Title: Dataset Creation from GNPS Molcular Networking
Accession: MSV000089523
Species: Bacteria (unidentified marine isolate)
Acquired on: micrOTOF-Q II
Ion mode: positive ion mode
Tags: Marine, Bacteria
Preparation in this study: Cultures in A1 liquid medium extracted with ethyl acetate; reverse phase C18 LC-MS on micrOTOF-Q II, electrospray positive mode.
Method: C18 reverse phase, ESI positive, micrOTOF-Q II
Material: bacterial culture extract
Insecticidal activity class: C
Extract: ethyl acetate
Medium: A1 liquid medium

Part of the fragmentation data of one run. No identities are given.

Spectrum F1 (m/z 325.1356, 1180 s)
{"mass_to_charge": [94.0588,98.9817,103.0465,119.0830,133.1071,149.0256,221.0674,259.0965,261.1720,263.1098,266.0391,267.1536,280.0956,282.2848,283.1741,289.2837,291.1858,295.0570,296.1289,296.3033,297.0771,298.0625,305.1191,307.2343,308.2580,309.2957,310.3190,323.2119],
 "RelativeIntensity": [19.8,36.0,35.1,34.2,35.1,40.5,56.8,33.3,43.3,26.1,27.9,66.7,28.8,46.0,22.5,26.1,25.2,33.3,58.6,88.3,19.8,49.6,39.7,41.5,37.8,19.8,46.0,100.0]}

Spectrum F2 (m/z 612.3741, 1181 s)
{"mass_to_charge": [103.0478,105.0705,106.0697,121.0587,133.0809,269.1560,281.2091,291.2089,295.1825,313.1872,323.2384,325.2076,327.1973,342.2066,385.2206,401.1888,403.2219,445.2643,490.2954,491.2919,492.2773,547.3239,551.3087,595.3542,596.3392,597.3706,609.4247,610.4330],
 "RelativeIntensity": [7.9,90.3,11.9,26.3,19.4,34.1,8.3,7.5,10.0,19.2,7.7,7.7,12.9,7.1,8.6,10.4,7.0,10.5,9.0,33.3,11.8,9.2,7.3,100.0,55.1,12.1,9.1,13.7]}

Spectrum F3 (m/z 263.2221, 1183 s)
{"mass_to_charge": [91.0523,97.0262,105.0121,105.0997,106.0817,107.0442,115.0736,117.0686,119.0388,121.0214,123.0432,125.1256,134.0541,156.0843,171.0755],
 "RelativeIntensity": [88.7,86.8,17.0,37.7,26.4,71.7,66.0,52.8,86.8,92.4,62.2,73.6,62.2,71.7,100.0]}

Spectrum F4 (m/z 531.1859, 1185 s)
{"mass_to_charge": [121.0586,271.1252,288.0941,302.8672,319.1449,369.2891,397.1401,397.3072,399.2551,420.2493,468.1903,481.3140,483.1252,498.1388,501.1371,516.1546,517.1646,525.5580,528.3943,529.3232,531.1851],
 "RelativeIntensity": [0.6,0.9,0.5,0.5,0.5,0.5,0.5,1.2,0.5,0.5,0.5,0.6,0.8,0.8,0.7,3.6,1.5,0.5,1.2,1.1,100.0]}

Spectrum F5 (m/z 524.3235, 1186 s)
{"mass_to_charge": [91.0460,97.0637,103.0503,105.0728,108.9893,119.0762,121.0628,258.1243,264.8083,264.8911,269.1423,283.1476,313.1945,316.1868,337.2246,348.1999,358.0892,367.3155,403.2308,419.2556,427.4135,428.2654,429.1479,474.1519,507.2798,508.3027,522.2910,522.3888],
 "RelativeIntensity": [16.0,15.6,17.7,100.0,15.0,19.7,52.1,21.1,17.3,19.0,14.3,24.1,17.0,16.7,14.6,15.6,15.3,15.6,37.4,18.0,14.6,14.6,22.8,24.8,21.1,28.9,28.6,19.0]}

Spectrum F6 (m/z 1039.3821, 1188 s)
{"mass_to_charge": [516.1586,531.1841,532.1872,533.1827,534.1849],
 "RelativeIntensity": [3.7,100.0,33.9,15.0,2.8]}

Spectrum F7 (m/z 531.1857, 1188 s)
{"mass_to_charge": [105.0700,107.0837,120.0382,381.0579,435.1912,463.2950,483.1284,516.1605,517.1576,518.1529,529.3377,531.1832],
 "RelativeIntensity": [0.5,0.5,0.7,0.8,0.6,1.1,1.7,3.2,1.0,0.9,0.6,100.0]}

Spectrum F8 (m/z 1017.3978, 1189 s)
{"mass_to_charge": [509.2011,510.2058,511.1988,512.2037,531.1832],
 "RelativeIntensity": [100.0,43.1,19.4,4.5,3.3]}

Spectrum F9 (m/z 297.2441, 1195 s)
{"mass_to_charge": [91.0501,95.0834,97.0602,98.0338,99.0425,105.0639,106.0620,107.0872,109.0966,121.0942,122.1072,127.0685,130.0591,133.1069,136.1410,140.0444,141.0825,148.1136,153.1217,259.1499,266.7139,268.0886,279.1160,282.9551,283.0830,284.8857,295.1987],
 "RelativeIntensity": [77.2,31.2,21.5,5.9,9.7,100.0,11.5,49.2,15.6,7.8,10.6,19.3,14.0,32.1,4.4,7.8,12.5,14.3,8.4,9.0,2.8,11.2,14.3,5.0,6.5,2.5,15.6]}

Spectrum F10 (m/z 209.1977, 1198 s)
{"mass_to_charge": [91.0488,92.0641,95.0806,95.9995,98.0536,103.0471,104.0721,105.0713,107.0907,108.0067,108.0580,109.0839,112.9674,115.0546,115.9765,116.0484,123.1317,124.0497,124.1215,128.0542,140.0496,142.0643,154.1309,169.0755],
 "RelativeIntensity": [100.0,13.6,32.8,20.8,57.6,70.4,26.4,66.4,27.2,38.4,39.2,32.8,13.6,30.4,5.6,28.0,40.0,34.4,33.6,34.4,32.8,26.4,41.6,13.6]}

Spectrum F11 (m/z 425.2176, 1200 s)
{"mass_to_charge": [99.0385,123.1116,128.0393,167.0616,185.0700,262.1404,263.1458,266.1258,267.1310,272.1637,279.9314,280.1446,281.1458,283.1184,294.1180,308.1405,327.1425,333.2318,334.1416,338.1207,369.2990,373.1907,384.2538,406.2902,407.2730,408.2576,410.4954,423.2845],
 "RelativeIntensity": [2.8,3.0,3.2,2.5,5.8,5.0,3.5,25.8,9.7,3.2,2.9,100.0,14.9,2.5,14.5,23.8,3.2,3.1,2.7,3.1,2.5,2.4,4.7,2.5,5.7,2.7,3.2,11.6]}

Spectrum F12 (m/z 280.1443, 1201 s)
{"mass_to_charge": [65.0663,90.9956,91.1219,95.0061,105.1153,105.9644,107.0607,109.0843,111.1168,121.0921,185.0687,264.0715,265.0774,266.0479,266.7170],
 "RelativeIntensity": [5.3,8.5,11.7,41.5,13.8,19.2,25.5,37.2,42.6,44.7,78.7,41.5,31.9,100.0,18.1]}

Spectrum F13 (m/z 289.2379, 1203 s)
{"mass_to_charge": [91.0463,93.0682,94.0639,97.0681,98.9645,105.0662,108.1047,109.0989,110.1010,119.1261,121.0925,124.9996,134.1203,135.1116,271.1999,272.1059,287.1696],
 "RelativeIntensity": [13.0,19.6,2.7,18.8,9.8,100.0,17.9,37.5,15.2,5.8,22.8,6.2,13.4,11.6,16.5,15.6,24.5]}

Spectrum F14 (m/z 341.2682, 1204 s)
{"mass_to_charge": [101.0756,104.0796,105.0685,107.0766,119.1204,121.0597,133.0854,133.9503,134.1051,141.0962,149.1295,273.0546,282.7759,283.1594,294.1932,296.2916,297.3016,301.0912,307.2271,310.0428,321.2198,322.2163,325.2497,329.1132,331.3032,337.2548,338.2354,339.2368],
 "RelativeIntensity": [7.5,9.3,6.6,11.1,11.6,9.8,15.2,6.1,9.8,7.0,10.9,7.9,5.7,10.0,7.5,100.0,17.2,9.5,5.7,7.3,9.1,8.2,6.8,8.6,5.4,9.8,22.4,82.1]}

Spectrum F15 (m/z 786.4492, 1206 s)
{"mass_to_charge": [97.1061,109.0240,109.1016,121.0931,123.1091,127.0350,147.0721,264.9740,265.2428,266.2641,314.2195,337.0566,337.2379,338.2375,339.2212,349.1698,382.2546,427.3055,428.3062,431.1292,444.8988,445.3141,446.3232,447.3178,473.1454,474.2646,537.2892,673.3502],
 "RelativeIntensity": [3.2,8.6,8.6,2.8,3.8,6.0,3.2,3.4,5.6,4.4,3.2,2.8,95.4,25.3,3.0,2.9,3.8,7.4,5.2,3.0,3.0,100.0,39.8,5.0,3.1,3.1,3.4,4.1]}

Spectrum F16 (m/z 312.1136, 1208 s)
{"mass_to_charge": [89.0317,95.0783,105.0699,106.1085,107.0753,108.0767,113.0389,118.0384,119.0836,121.0182,133.0542,140.0497,141.1273,159.0735,167.0588,169.0580,170.0628,185.0660,195.0135,257.1488,265.1776,266.1701,269.1161,276.1681,281.0525,285.0764,296.2528,312.1135],
 "RelativeIntensity": [2.0,1.1,1.6,1.7,2.5,1.0,1.4,1.3,1.0,1.5,1.2,23.7,1.2,1.6,12.0,1.6,1.2,1.6,1.4,1.1,3.1,1.2,1.2,1.2,1.2,1.1,1.2,100.0]}

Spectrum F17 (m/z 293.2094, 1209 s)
{"mass_to_charge": [84.9157,95.9899,96.9994,98.8941,103.0510,105.0782,107.0412,110.8906,115.9522,116.0512,260.1053,262.9995,273.1402,275.1989,275.7411,275.8650,276.0630,277.2321,278.8663,279.1406,280.0655,288.8516,289.8988,291.2392,293.2068],
 "RelativeIntensity": [2.3,2.5,1.8,2.0,5.0,12.4,3.6,7.0,6.3,9.7,9.0,9.2,15.5,7.7,4.3,1.4,10.4,11.9,2.5,11.3,3.2,2.9,3.6,21.2,100.0]}

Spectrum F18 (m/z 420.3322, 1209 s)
{"mass_to_charge": [91.0497,93.0642,95.0828,96.0803,105.0686,107.0838,109.1012,119.0834,120.0960,121.0616,122.1036,135.1033,249.0941,265.0985,292.1333,294.0593,297.2423,301.0734,302.1049,307.0772,348.1714,368.1814,379.0502,380.2350,385.2569,401.2679,403.2649,418.2152],
 "RelativeIntensity": [45.9,21.1,34.0,15.3,32.7,100.0,51.5,13.2,14.2,12.9,9.8,9.8,10.0,10.3,11.3,10.6,14.0,11.3,40.9,11.1,12.4,11.6,15.3,21.9,11.1,10.0,19.8,16.9]}

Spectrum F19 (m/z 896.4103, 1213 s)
{"mass_to_charge": [314.2717,319.0406,352.1786,354.2453,367.1881,368.1335,381.1358,389.1888,406.1613,433.2567,434.1717,445.3121,453.1797,469.2030,483.2919,487.2876,489.1916,502.2312,523.0591,523.3812,550.2813,553.2996,569.2426,590.2728,604.2511,680.6898,880.3575,881.3668],
 "RelativeIntensity": [68.8,70.5,70.5,65.6,57.4,57.4,65.6,62.3,59.0,60.6,73.8,54.1,100.0,57.4,82.0,60.6,67.2,55.8,52.4,65.6,75.4,60.6,55.8,65.6,57.4,75.4,54.1,67.2]}

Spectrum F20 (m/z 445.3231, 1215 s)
{"mass_to_charge": [100.0769,105.0753,109.0285,109.1000,265.2512,266.2546,273.0826,282.1044,283.3194,284.2726,294.3217,307.1177,310.0662,317.2354,330.1919,339.2334,345.2787,354.2724,379.3160,383.0805,397.1764,399.0722,402.0753,405.2673,409.2287,427.2830,428.3007,443.3077],
 "RelativeIntensity": [35.7,48.0,75.3,24.7,78.6,24.7,25.3,29.2,27.3,29.2,27.3,24.7,29.9,77.3,26.0,26.0,54.5,31.2,24.7,61.0,50.0,24.7,31.2,26.6,27.9,58.4,29.9,100.0]}

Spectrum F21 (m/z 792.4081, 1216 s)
{"mass_to_charge": [65.9480,110.0499,286.0166,328.1823,337.1886,340.9954,342.0846,342.2836,381.2584,399.0493,418.3423,429.2531,439.3012,450.0795,467.2228,479.1950,483.2346,484.1253,486.1730,492.1285,538.2764,585.2247,616.0052,714.3215,730.2072,745.3386,748.4462,792.4116],
 "RelativeIntensity": [12.5,11.1,10.5,10.5,11.6,11.4,19.3,12.2,26.7,12.8,11.1,10.5,11.4,10.2,17.9,10.2,18.2,12.2,11.9,11.1,10.5,11.9,10.8,12.2,10.8,10.5,11.4,100.0]}

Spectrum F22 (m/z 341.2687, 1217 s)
{"mass_to_charge": [95.0845,96.0355,97.0253,98.9511,105.0702,107.0847,108.0349,108.0954,120.0625,121.1012,129.0998,133.0972,149.1115,195.1704,251.1180,270.1301,280.1430,296.1502,296.2925,297.3037,305.1737,305.2765,306.2813,307.1948,309.9513,323.2597,324.2679,339.1032],
 "RelativeIntensity": [9.7,8.9,10.0,9.4,18.4,31.5,10.0,10.2,10.2,9.4,22.0,24.1,13.4,16.5,10.0,8.4,8.1,12.1,100.0,13.1,15.2,18.9,11.0,9.7,11.3,31.8,30.2,16.3]}

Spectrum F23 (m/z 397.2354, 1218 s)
{"mass_to_charge": [91.0296,95.0572,98.0916,105.0775,110.1043,133.1000,137.0152,164.0437,261.1547,269.1472,273.1477,279.1062,282.0020,293.1931,299.1346,330.1585,334.0952,340.0921,345.2763,353.2456,361.2463,364.1967,376.9657,379.1452,380.0934,381.0952,395.3142,397.2391],
 "RelativeIntensity": [3.6,3.3,8.4,5.0,4.2,4.8,3.5,4.6,5.2,3.7,4.6,3.8,4.1,3.4,3.5,4.3,7.5,4.0,4.3,5.1,8.5,4.3,4.2,3.6,6.4,8.0,5.3,100.0]}

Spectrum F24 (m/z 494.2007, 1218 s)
{"mass_to_charge": [95.0871,105.0644,107.0833,121.0623,126.0355,130.0345,147.0840,161.0942,267.1036,301.0644,317.1914,343.1988,344.1816,358.2229,379.2938,380.2944,397.3024,398.3059,411.1850,414.3081,439.3154,447.2679,458.1825,459.1810,459.2955,476.1916,477.2950,492.2391],
 "RelativeIntensity": [27.4,64.4,76.4,100.0,28.0,92.3,67.5,29.3,29.3,31.2,53.5,68.8,42.0,35.7,49.0,30.6,66.9,33.8,30.6,40.1,30.6,29.3,63.7,36.3,45.8,39.5,54.8,51.6]}

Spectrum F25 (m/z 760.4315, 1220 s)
{"mass_to_charge": [95.0833,97.0248,109.0283,163.0676,337.2389,363.2640,365.2666,381.2635,383.2797,384.2902,385.2802,399.1609,401.2896,402.2910,403.2901,419.2930,545.3374],
 "RelativeIntensity": [2.7,2.3,6.2,2.3,2.1,5.3,2.2,3.0,33.6,5.2,2.5,2.2,100.0,32.6,2.5,6.0,2.1]}

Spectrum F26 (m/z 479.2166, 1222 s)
{"mass_to_charge": [95.0788,103.0469,105.0703,115.0695,133.0670,144.0900,170.0426,251.1369,281.1066,294.0398,303.1616,306.2138,319.2323,327.2460,336.1172,344.1216,361.1094,397.4242,398.2070,399.2108,413.1884,416.2204,417.2250,425.2713,447.2391,448.1862,461.2092,477.3137],
 "RelativeIntensity": [100.0,50.6,88.3,49.4,54.1,50.6,48.3,51.8,50.6,53.0,75.3,60.0,64.7,50.6,62.3,58.8,55.3,57.7,75.3,62.3,49.4,63.5,83.5,58.8,77.7,51.8,95.3,61.2]}

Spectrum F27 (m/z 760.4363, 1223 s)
{"mass_to_charge": [95.0785,97.0270,109.0254,109.0954,329.1089,337.2308,339.2581,357.2737,365.2332,366.2374,371.1859,383.2744,384.2770,399.1909,401.2892,402.2907,403.2952,419.2992,445.2865,511.2087,527.3204],
 "RelativeIntensity": [2.2,4.4,5.8,3.3,3.4,2.2,2.1,3.5,9.0,4.7,2.7,23.2,4.5,3.3,100.0,22.8,2.9,3.6,2.6,5.2,3.3]}

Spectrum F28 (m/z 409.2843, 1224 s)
{"mass_to_charge": [91.0467,100.0349,105.0692,109.0944,151.1060,195.0990,241.0953,262.2517,265.3203,267.2588,279.2281,287.1956,289.1816,297.3631,321.2426,323.8971,331.1713,339.2589,340.2661,344.2253,354.3608,357.2802,358.2853,362.1335,375.2484,391.3262,407.2821,409.2827],
 "RelativeIntensity": [1.0,0.7,1.6,1.1,0.8,0.8,2.3,0.8,0.8,0.9,1.2,1.1,0.8,0.8,1.2,0.9,0.8,1.0,1.4,1.0,0.8,14.5,3.2,0.8,3.4,0.8,0.8,100.0]}

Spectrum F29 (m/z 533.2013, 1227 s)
{"mass_to_charge": [329.1109,453.2767,485.1381,486.1491,496.2940,503.1429,518.1774,519.1796,520.1769,531.1648,531.3279,533.1989],
 "RelativeIntensity": [0.6,1.3,0.5,1.0,0.5,0.9,2.1,1.3,0.6,1.1,0.6,100.0]}

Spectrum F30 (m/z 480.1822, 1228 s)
{"mass_to_charge": [97.0174,100.0704,104.0540,115.0455,119.1103,121.0671,123.0855,136.0629,149.0314,149.0879,299.9489,331.1057,331.2834,337.2205,352.0013,376.2449,380.3044,381.2024,392.3013,399.7413,429.2986,446.3012,452.3009,463.2416,465.2143,478.1837,478.3443,480.1860],
 "RelativeIntensity": [4.5,4.4,3.7,3.9,3.9,5.1,4.9,3.9,4.1,5.4,5.1,4.4,4.9,3.8,5.1,5.2,4.0,4.0,4.4,4.1,6.1,6.2,4.2,4.0,4.6,4.2,6.4,100.0]}

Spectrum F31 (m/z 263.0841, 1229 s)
{"mass_to_charge": [103.0513,105.0650,113.0391,114.0274,115.0502,130.0388,140.0481,141.0532,157.0779,167.0608,168.0653,185.0682],
 "RelativeIntensity": [2.2,2.7,12.4,2.1,6.0,2.3,100.0,16.1,2.0,18.1,2.6,10.6]}

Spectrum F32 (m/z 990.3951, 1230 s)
{"mass_to_charge": [343.2507,357.3918,479.2507,480.1838,480.3263,481.2345,482.2921,483.3023,486.3277,488.3207,496.2621,511.2171,518.1847,518.3520,519.1900,533.1997,533.3925,534.2038,535.2037,536.2032,540.2318],
 "RelativeIntensity": [2.8,2.0,3.9,4.5,3.5,3.7,2.2,2.5,2.3,2.0,2.2,4.2,4.3,2.8,3.6,100.0,3.5,32.4,19.6,7.5,2.4]}

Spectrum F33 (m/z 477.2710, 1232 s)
{"mass_to_charge": [98.0655,103.0472,105.0675,110.0616,123.1101,124.0701,191.0953,230.1729,289.1370,292.1255,295.2082,311.0885,315.2415,317.1924,319.1510,326.1917,336.3285,339.1201,343.1905,349.2258,395.2316,397.3316,431.1891,452.1767,458.3294,462.2891,475.2262,477.2728],
 "RelativeIntensity": [61.6,59.3,100.0,74.4,50.0,44.2,46.5,55.8,46.5,55.8,47.7,64.0,62.8,55.8,55.8,45.3,55.8,53.5,60.4,58.2,47.7,46.5,83.7,60.4,74.4,77.9,80.2,90.7]}

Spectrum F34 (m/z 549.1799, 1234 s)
{"mass_to_charge": [93.0631,95.0755,107.9611,121.1001,290.1046,297.1608,301.0736,315.1688,323.2430,336.2453,339.2246,349.1783,378.2687,381.1863,385.2929,389.2211,411.2092,419.4135,447.1380,448.2800,459.2921,475.2761,481.1595,512.2589,528.3524,546.3880,547.3052,549.1828],
 "RelativeIntensity": [23.5,24.7,27.1,41.2,24.1,24.1,28.2,24.7,35.3,24.1,24.7,28.8,23.5,23.5,28.2,30.6,48.8,28.8,28.2,24.1,24.1,25.9,28.2,23.5,24.1,34.7,70.0,100.0]}

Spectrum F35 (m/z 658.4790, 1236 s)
{"mass_to_charge": [117.1181,118.1210,160.0695,270.0263,271.0832,273.2334,275.1903,292.1265,311.1969,313.2405,331.2302,333.2131,337.2325,338.2250,345.1692,370.1449,381.0746,399.1479,402.3643,411.2184,523.8448,545.1816,613.0984,624.4392,625.2198,639.4064,641.3369,656.4706],
 "RelativeIntensity": [18.0,14.1,14.4,24.2,12.7,14.9,14.1,13.2,23.1,14.1,26.8,20.6,100.0,27.3,48.4,13.0,13.5,17.7,14.1,20.8,14.6,20.6,13.8,18.6,13.8,27.9,13.0,13.8]}

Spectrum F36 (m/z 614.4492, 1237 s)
{"mass_to_charge": [96.0429,99.0746,105.0693,107.1148,108.0459,143.0837,265.0998,270.0446,290.1455,291.2426,293.2114,305.1126,311.1747,315.1830,323.1405,337.2502,338.2296,345.1552,351.2026,366.2239,367.1452,380.1590,445.1879,458.2434,517.2653,559.5120,560.2997,612.3679],
 "RelativeIntensity": [43.5,40.7,78.7,49.1,39.8,42.6,46.3,54.6,45.4,60.2,60.2,40.7,50.9,50.0,38.9,100.0,38.9,68.5,42.6,76.9,48.1,62.9,38.9,38.9,60.2,42.6,41.7,40.7]}

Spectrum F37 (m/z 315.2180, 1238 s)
{"mass_to_charge": [95.0777,96.0771,98.0042,107.0924,109.0518,110.9974,111.0749,115.0506,116.0616,127.1081,128.0631,133.0885,138.1353,216.1712,251.0629,257.1639,258.1081,261.1503,272.0816,279.1911,280.9106,281.1916,284.1099,284.2358,296.0842,296.1524,296.2413,313.2126],
 "RelativeIntensity": [92.3,52.6,73.1,69.2,100.0,24.4,51.3,56.4,26.9,52.6,61.5,56.4,69.2,65.4,42.3,89.7,43.6,52.6,44.9,47.4,29.5,53.9,32.1,29.5,41.0,35.9,41.0,32.1]}

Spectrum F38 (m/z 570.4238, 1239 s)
{"mass_to_charge": [100.0703,116.0755,131.0325,133.0824,286.9806,309.2223,314.1357,315.1642,326.1244,337.1934,339.2246,355.2550,363.1898,372.1526,406.2901,436.1531,437.1297,446.1785,508.2317,511.2492,529.1119,538.3124,550.3499,551.3802,552.3367,553.4442,568.2902,568.4781],
 "RelativeIntensity": [48.9,58.9,56.6,56.6,68.9,48.9,58.9,51.1,55.5,94.4,81.1,47.8,68.9,61.1,65.5,62.2,50.0,53.3,54.4,100.0,55.5,75.5,63.3,71.1,47.8,51.1,66.6,61.1]}

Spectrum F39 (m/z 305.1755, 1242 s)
{"mass_to_charge": [93.0266,105.0657,117.0716,120.0636,121.0468,121.1133,143.0919,149.0170,170.9805,224.1158,224.2333,253.1660,262.0685,265.2072,270.9552,271.1718,272.1709,272.3151,286.1686,288.2480,288.9375,289.1881,289.2704,289.7331,292.0992],
 "RelativeIntensity": [42.5,69.9,23.9,43.4,35.4,17.7,36.3,41.6,15.0,22.1,21.2,46.9,11.5,11.5,9.7,100.0,51.3,7.1,40.7,23.9,9.7,66.4,26.5,14.2,27.4]}

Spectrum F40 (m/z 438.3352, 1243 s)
{"mass_to_charge": [91.0579,95.0837,96.0399,105.0632,109.0974,117.0522,173.0869,256.2521,275.2698,313.1846,324.0888,333.2426,341.2424,351.0514,351.2151,359.2509,363.2026,367.1537,384.1811,385.2667,399.1826,401.3120,406.3406,418.1563,418.3176,421.2885,433.9544,438.3338],
 "RelativeIntensity": [9.9,9.1,29.8,15.7,9.7,9.3,11.0,8.3,9.3,8.3,15.7,8.3,13.3,9.1,9.3,10.6,8.3,9.1,9.1,22.4,18.4,8.7,9.7,8.3,12.7,11.4,8.5,100.0]}

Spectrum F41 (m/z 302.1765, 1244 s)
{"mass_to_charge": [91.0517,96.0427,97.0673,104.0495,105.0036,105.0651,108.0848,109.0931,115.0586,116.0539,117.0737,118.0440,119.0793,121.0216,129.0755,130.0766,131.0952,143.0832,146.0684,157.0871,159.0937,172.0998,191.1744,242.1468,243.1743,266.2110,271.1423,284.0692],
 "RelativeIntensity": [100.0,20.1,8.9,37.9,8.9,69.8,24.3,29.6,57.4,21.9,39.1,9.5,31.4,26.0,65.1,24.3,40.8,17.2,27.8,19.5,6.5,21.9,7.7,80.5,23.7,17.7,18.9,30.2]}

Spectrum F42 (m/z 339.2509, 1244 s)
{"mass_to_charge": [91.0463,107.0870,116.0617,121.0416,128.0535,130.0594,149.0270,159.0872,262.0866,262.1904,277.2459,279.2354,283.0636,283.2394,285.2140,296.2981,297.1996,297.3039,299.1971,301.2713,307.0299,308.2913,319.2397,320.2073,321.1533,321.2656,337.2247,339.2470],
 "RelativeIntensity": [6.4,6.0,5.9,6.0,7.8,6.2,15.7,6.8,15.7,4.3,3.9,6.5,8.1,4.7,4.7,100.0,8.5,6.5,7.1,6.2,8.1,7.9,8.1,4.3,7.9,5.1,66.7,72.1]}

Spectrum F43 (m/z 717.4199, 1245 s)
{"mass_to_charge": [107.0920,149.0188,169.0722,266.1517,337.2419,345.1451,345.2825,346.2200,351.2201,363.2714,399.1617,400.2479,401.1668,429.1768,434.1425,462.3295,471.1555,481.1776,503.3223,526.0170,579.5378,641.7656,658.3218,699.4947,700.4315,701.4109,715.4313,717.4219],
 "RelativeIntensity": [6.0,4.5,4.8,6.8,4.2,4.0,4.0,5.2,6.5,5.7,9.1,5.0,4.9,4.0,4.8,4.5,4.6,4.6,3.9,4.5,5.0,4.3,5.2,6.2,4.0,4.9,14.5,100.0]}

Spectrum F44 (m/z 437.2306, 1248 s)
{"mass_to_charge": [107.0658,123.0865,141.1410,154.0714,274.2203,284.1876,285.2570,301.0833,304.0948,313.2040,323.0602,326.1761,329.2020,334.2259,345.1143,350.1909,354.2203,359.2447,361.2806,367.4373,369.3761,371.2035,386.3008,392.9960,394.2490,405.1844,406.2649,437.2333],
 "RelativeIntensity": [8.2,7.8,10.0,8.6,10.2,7.4,7.8,9.6,10.8,8.8,10.8,8.2,12.8,7.4,9.4,7.8,8.4,8.8,8.0,8.0,10.2,7.2,12.2,8.2,7.4,7.2,15.4,100.0]}

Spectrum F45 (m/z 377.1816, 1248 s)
{"mass_to_charge": [105.0641,106.0802,107.0843,110.0987,111.0783,118.0600,121.1217,124.1165,125.0883,274.1598,287.0740,291.1820,299.1913,302.1748,307.1239,309.2106,317.0648,325.2035,327.1925,337.1665,341.2434,343.2652,357.1438,357.2387,359.2427,361.2326,375.1941,377.1759],
 "RelativeIntensity": [36.9,22.0,31.0,23.1,17.7,21.6,17.7,18.0,14.9,16.9,11.8,14.9,33.3,18.0,15.7,12.9,13.7,18.8,14.1,16.9,36.9,20.8,23.1,14.1,17.3,13.7,33.7,100.0]}

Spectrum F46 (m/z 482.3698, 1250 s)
{"mass_to_charge": [91.0481,107.1097,109.0905,123.0927,129.0212,135.0834,157.1180,271.0755,277.0198,277.1071,285.0605,314.1588,327.0798,339.2889,342.1424,355.2362,370.2658,376.1516,387.2859,395.0890,403.3194,405.2217,429.3315,449.2114,464.2771,465.3599,479.3007,480.3045],
 "RelativeIntensity": [36.9,43.4,45.1,39.4,45.1,54.1,36.9,41.0,36.1,35.3,35.3,42.6,39.4,37.7,51.7,41.8,36.9,45.9,100.0,41.8,36.9,40.2,43.4,34.4,50.8,60.6,36.9,87.7]}

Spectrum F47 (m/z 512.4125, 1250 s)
{"mass_to_charge": [95.0847,105.0701,107.0843,110.0595,121.0795,123.0779,133.1094,265.1003,288.1220,298.1354,299.0659,315.0768,323.0258,343.1831,346.3116,376.1417,392.2720,397.1191,407.1546,417.3463,422.1009,448.2307,454.2913,496.2905,509.3207,510.2352,510.3412,512.4112],
 "RelativeIntensity": [5.0,3.0,8.0,15.4,3.1,2.8,2.5,2.4,2.5,2.6,2.5,2.7,2.5,3.3,2.8,2.8,2.8,4.7,3.0,6.3,2.5,2.5,3.0,2.5,5.9,4.3,9.3,100.0]}

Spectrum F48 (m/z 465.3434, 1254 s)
{"mass_to_charge": [105.0651,115.0075,124.0778,130.0327,132.0750,139.0892,144.0423,150.0792,208.1020,266.0915,292.1103,295.1140,296.1408,308.1502,318.3703,320.2799,354.1437,356.2489,362.0848,372.0946,375.2271,385.1947,387.2495,413.1932,430.2906,432.3088,436.2602,463.2152],
 "RelativeIntensity": [24.0,14.2,14.2,13.9,13.3,12.3,15.8,19.9,11.7,12.0,13.3,12.3,15.2,13.9,15.8,14.2,14.9,19.9,15.2,17.1,13.0,14.6,19.6,17.4,12.0,13.9,12.3,100.0]}

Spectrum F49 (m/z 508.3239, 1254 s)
{"mass_to_charge": [93.0695,103.0483,105.0652,108.0446,109.0549,113.1050,279.0684,311.2685,322.1414,332.9334,346.2046,360.1472,363.2387,369.0887,371.1962,383.4004,386.3083,408.3230,426.1187,427.2236,428.2715,429.3037,430.1607,435.3366,464.1144,475.2736,477.7840,506.2335],
 "RelativeIntensity": [68.8,71.4,72.7,92.2,63.6,57.2,55.8,67.5,62.4,62.4,66.2,54.6,64.9,74.0,100.0,62.4,58.4,57.2,54.6,62.4,57.2,81.8,70.1,61.0,55.8,57.2,58.4,84.4]}

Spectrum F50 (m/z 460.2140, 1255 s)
{"mass_to_charge": [105.0678,107.0847,108.0977,109.1007,119.0838,131.0820,133.1029,145.1089,265.1764,266.1871,345.1369,382.2071,410.1703,411.2090,429.1574,442.2010,442.9280,443.2114,444.1532,457.7504,458.2270,458.3476,460.2142],
 "RelativeIntensity": [4.6,1.1,0.6,0.6,1.8,2.2,1.3,0.8,2.2,0.6,0.6,1.2,1.0,0.6,1.4,15.0,0.7,2.7,0.6,0.6,0.8,0.6,100.0]}

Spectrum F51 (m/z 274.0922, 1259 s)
{"mass_to_charge": [95.0481,96.0823,97.0862,102.0377,103.0479,130.0897,138.8619,139.1348,140.1729,140.8453,256.1103,257.1544,258.1572,259.2136,272.0514,272.3082],
 "RelativeIntensity": [7.5,39.9,16.1,12.5,7.2,7.2,2.5,20.2,9.7,6.1,3.6,100.0,14.4,8.3,12.2,9.7]}
